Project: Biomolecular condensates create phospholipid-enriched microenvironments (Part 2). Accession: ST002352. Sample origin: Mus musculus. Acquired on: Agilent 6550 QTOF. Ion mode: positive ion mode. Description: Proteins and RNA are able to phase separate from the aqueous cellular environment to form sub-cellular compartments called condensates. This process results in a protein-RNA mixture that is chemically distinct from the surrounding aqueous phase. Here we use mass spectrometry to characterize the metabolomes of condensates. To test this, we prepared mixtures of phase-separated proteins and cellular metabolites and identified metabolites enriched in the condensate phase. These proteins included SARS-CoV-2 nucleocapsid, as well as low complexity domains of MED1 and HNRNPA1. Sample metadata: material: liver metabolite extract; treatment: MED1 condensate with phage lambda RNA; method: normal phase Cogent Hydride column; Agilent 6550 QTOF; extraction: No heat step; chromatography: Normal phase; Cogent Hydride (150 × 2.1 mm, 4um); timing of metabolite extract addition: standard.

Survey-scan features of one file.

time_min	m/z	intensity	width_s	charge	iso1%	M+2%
1.22	214.2	1.2e4	42	-	-	-
1.22	135.1	1.1e4	6	-	-	-
1.22	482.5	1.1e4	12	-	-	-
1.22	306.2	1.0e4	24	-	-	-
1.22	469.4	9.4e3	16	-	-	-
1.22	93.1	8.2e3	15	-	-	-
1.23	465.3	3.2e4	8	1	39	-
1.23	253.2	3.1e4	42	-	-	-
1.23	237.2	2.9e4	43	-	-	-
1.23	332.1	2.8e4	17	1	35	-
1.23	251.2	2.7e4	12	-	-	-
1.23	259.2	2.6e4	10	-	-	-
1.23	202.1	2.5e4	6	-	-	-
1.23	197.2	2.4e4	43	-	-	-
1.23	227.1	2.4e4	42	-	-	-
1.23	414.4	2.3e4	9	-	-	-
1.23	428.4	2.1e4	18	-	-	-
1.23	185.2	1.9e4	4	-	-	-
1.23	538.3	1.8e4	7	-	-	-
1.23	517.3	1.7e4	8	-	-	-
1.23	244.2	1.5e4	42	-	-	-
1.23	258.2	1.5e4	43	-	-	-
1.23	323.3	1.4e4	11	-	-	-
1.23	151.1	1.4e4	13	-	-	-
1.23	223.1	1.4e4	44	-	-	-
1.23	384.3	1.3e4	44	-	-	-
1.23	235.2	1.1e4	36	-	-	-
1.23	451.5	1.1e4	11	-	-	-
1.23	359.3	1.1e4	9	-	-	-
1.23	149.1	9.9e3	38	-	-	-
1.23	226.2	9.2e3	11	-	-	-
1.23	265.1	8.3e3	29	-	-	-
1.23	426.4	7.7e3	12	-	-	-
1.25	353.3	3.3e4	9	1	33	-
1.25	302.2	2.7e4	5	-	-	-
1.27	853.4	2.3e4	4	1	52	-
1.27	332.2	2.3e4	11	-	-	-
1.27	914.4	1.9e4	4	1	62	-
1.27	739.4	1.8e4	4	-	-	-
1.27	773.6	1.2e4	5	-	-	-
1.27	907.3	1.1e4	5	-	-	-
1.28	711.3	2.0e4	5	-	-	-
1.28	219.2	1.4e4	9	-	-	-
1.28	1191.5	6.6e3	4	-	-	-
1.30	31.6	3.0e4	4	-	-	-
1.30	31.5	2.9e4	4	-	-	-
1.30	31.6	2.6e4	4	-	-	-
1.30	1347.1	2.1e4	4	-	-	-
1.30	31.4	2.1e4	4	-	-	-
1.30	607.4	1.4e4	8	-	-	-
1.30	1355.5	1.3e4	4	-	-	-
1.30	1356.0	1.3e4	4	-	-	-
1.30	912.9	8.9e3	4	-	-	-
1.32	586.4	2.0e4	6	-	-	-
1.32	913.4	1.1e4	4	-	-	-
1.32	1201.4	8.3e3	5	-	-	-
1.33	569.4	8.3e3	4	-	-	-
1.35	171.1	3.4e4	5	-	-	-
1.35	930.4	3.0e4	9	1	57	-
1.35	1152.4	2.1e4	9	1	61	-
1.35	569.4	1.8e4	4	-	-	-
1.35	403.3	1.6e4	5	-	-	-
1.35	583.4	1.5e4	5	-	-	-
1.35	428.4	1.4e4	4	-	-	-
1.35	695.4	1.2e4	9	-	-	-
1.35	604.5	1.1e4	4	-	-	-
1.35	442.4	1.1e4	5	-	-	-
1.35	335.3	9.9e3	5	-	-	-
1.35	465.4	9.7e3	5	-	-	-
1.35	658.5	7.5e3	7	-	-	-
1.37	279.2	3.2e4	5	-	-	-
1.37	381.3	3.0e4	4	-	-	-
1.37	483.3	2.6e4	4	-	-	-
1.37	367.3	2.4e4	5	-	-	-
1.37	309.2	2.0e4	4	-	-	-
1.37	311.2	1.6e4	5	-	-	-
1.37	472.3	1.3e4	5	-	-	-
1.37	427.4	1.2e4	8	-	-	-
1.37	456.4	1.2e4	4	-	-	-
1.37	385.3	1.2e4	7	-	-	-
1.37	321.3	9.9e3	5	-	-	-
1.38	580.5	3.3e4	4	-	-	-
1.38	314.3	3.0e4	7	-	-	-
1.38	91.1	2.9e4	11	-	-	-
1.38	263.2	2.1e4	4	-	-	-
1.38	221.1	1.8e4	4	-	-	-
1.38	351.2	1.7e4	4	-	-	-
1.38	479.3	1.5e4	6	-	-	-
1.38	365.3	1.3e4	29	-	-	-
1.38	155.1	1.1e4	5	-	-	-
1.38	349.3	9.0e3	5	-	-	-
1.38	331.3	7.8e3	5	-	-	-
1.40	171.1	3.4e4	7	-	-	-
1.40	467.3	3.0e4	4	-	-	-
1.40	149.1	2.9e4	4	-	-	-
1.40	111.1	1.7e4	20	-	-	-
1.42	427.2	2.4e4	10	1	39	-
1.42	407.3	1.4e4	10	-	-	-
1.43	398.2	3.2e4	7	-	-	-
1.45	425.3	2.9e4	6	-	-	-
